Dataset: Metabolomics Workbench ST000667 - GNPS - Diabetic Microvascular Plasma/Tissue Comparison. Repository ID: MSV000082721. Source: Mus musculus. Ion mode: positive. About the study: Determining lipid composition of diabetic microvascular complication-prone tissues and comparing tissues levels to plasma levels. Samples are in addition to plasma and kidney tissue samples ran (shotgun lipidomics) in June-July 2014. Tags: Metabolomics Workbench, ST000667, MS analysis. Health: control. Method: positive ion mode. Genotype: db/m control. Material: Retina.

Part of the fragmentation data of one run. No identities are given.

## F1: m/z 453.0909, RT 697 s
217.0178  288; 259.0648  1000; 453.0934  236

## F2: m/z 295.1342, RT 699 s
116.9681  549; 134.9782  66; 195.0357  914; 237.0830  1000; 295.1350  37

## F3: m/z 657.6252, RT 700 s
123.1153  17; 217.0199  31; 281.0253  15; 309.0485  19; 310.0481  28; 327.0586  15; 328.0645  14; 463.3037  18
550.2903  33; 579.2159  14; 580.3344  16; 592.3757  116; 610.3809  13; 621.0858  44; 622.4160  18; 640.4212  33
655.5364  16; 657.6275  1000

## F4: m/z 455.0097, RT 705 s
128.9550  116; 217.0205  150; 238.9976  766; 259.0661  31; 261.1027  47; 290.9810  41; 304.9725  170; 308.9059  68
350.9507  82; 366.9935  37; 368.9549  75; 372.9466  47; 372.9711  94; 376.8789  132; 394.9375  48; 395.0328  87
436.7412  41; 455.0063  1000

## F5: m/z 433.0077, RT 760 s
104.9924  72; 186.9950  159; 217.0165  83; 238.9992  1000; 239.0898  34; 263.0547  32; 268.9974  224; 314.9870  32
345.0584  42

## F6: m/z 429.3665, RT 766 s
59.0622  132; 116.9679  99; 193.0180  57; 193.0569  72; 195.0360  487; 235.0658  140; 237.0864  51; 264.9535  107
268.2646  51; 310.9978  55; 329.0061  148; 346.9908  64; 369.0064  69; 370.9637  62; 371.0530  1000; 371.1616  64
383.3296  109; 429.3654  82

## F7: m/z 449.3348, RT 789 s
59.0627  715; 173.0758  94; 195.0355  369; 196.0392  98; 197.0398  95; 217.0178  63; 238.9998  246; 254.0915  71
255.0938  121; 255.1184  93; 255.1559  65; 318.9832  139; 321.0013  73; 361.0308  89; 367.1059  63; 388.9880  165
391.0694  61; 449.3363  1000

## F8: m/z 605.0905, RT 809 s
217.0174  1000; 411.0452  829

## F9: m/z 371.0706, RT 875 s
59.0632  95; 116.9683  458; 134.9788  52; 184.8554  51; 195.0356  1000; 268.9492  115; 310.9979  174; 329.0075  279
353.0456  55

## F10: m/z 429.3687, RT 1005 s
59.0631  90; 116.9681  118; 182.9510  89; 193.0189  36; 193.0557  71; 195.0356  466; 235.0645  101; 237.0812  44
264.9539  132; 268.9474  42; 310.9977  99; 325.0128  41; 329.0061  138; 346.9618  143; 371.0523  1000; 371.1652  59
383.3324  149; 429.3702  64

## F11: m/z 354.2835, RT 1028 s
59.0512  81; 59.0628  85; 87.0472  55; 103.0760  298; 104.9917  89; 107.9674  45; 128.9534  59; 175.1331  220
186.9949  179; 232.9794  57; 233.9880  45; 268.9986  185; 271.9729  154; 312.0085  56; 312.9741  63; 319.2628  81
337.2256  138; 354.2834  1000

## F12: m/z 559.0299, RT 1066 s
128.9547  52; 186.9914  52; 226.9857  126; 238.9999  299; 252.9452  42; 268.9979  70; 269.0349  43; 278.9915  68
292.9541  56; 385.0508  39; 390.9892  117; 416.9468  60; 433.0331  75; 455.0103  1000; 472.9998  114; 498.9482  146
498.9924  44; 559.0275  263

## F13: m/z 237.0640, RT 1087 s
88.9379  56; 98.9760  176; 114.9520  42; 116.9681  1000; 134.9788  91; 152.9884  30; 158.9965  96; 159.0327  53
177.0055  36; 195.0354  832

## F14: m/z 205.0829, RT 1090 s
60.9583  100; 62.9317  203; 84.9958  560; 101.0087  96; 102.0095  677; 103.0083  956; 121.0181  281; 145.0068  308
145.0183  1000; 145.0563  308; 161.1066  162; 163.0135  775; 163.0653  408; 163.9705  164; 170.0925  125; 187.0273  131
187.9752  175; 205.0856  206

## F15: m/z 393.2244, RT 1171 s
59.0627  75; 149.0237  598; 167.0343  76; 195.0355  224; 216.9496  100; 216.9735  50; 271.9358  105; 272.9459  168
279.1566  85; 289.0149  43; 290.9453  58; 302.1838  73; 310.9709  104; 332.9241  123; 332.9608  108; 333.0065  46
374.9383  229; 376.2605  1000

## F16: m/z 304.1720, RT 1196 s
59.0633  56; 69.0354  78; 69.0712  34; 98.9762  82; 111.1173  46; 113.0604  1000; 139.9991  35; 159.0331  31
199.1680  57; 262.9810  66; 287.1500  220
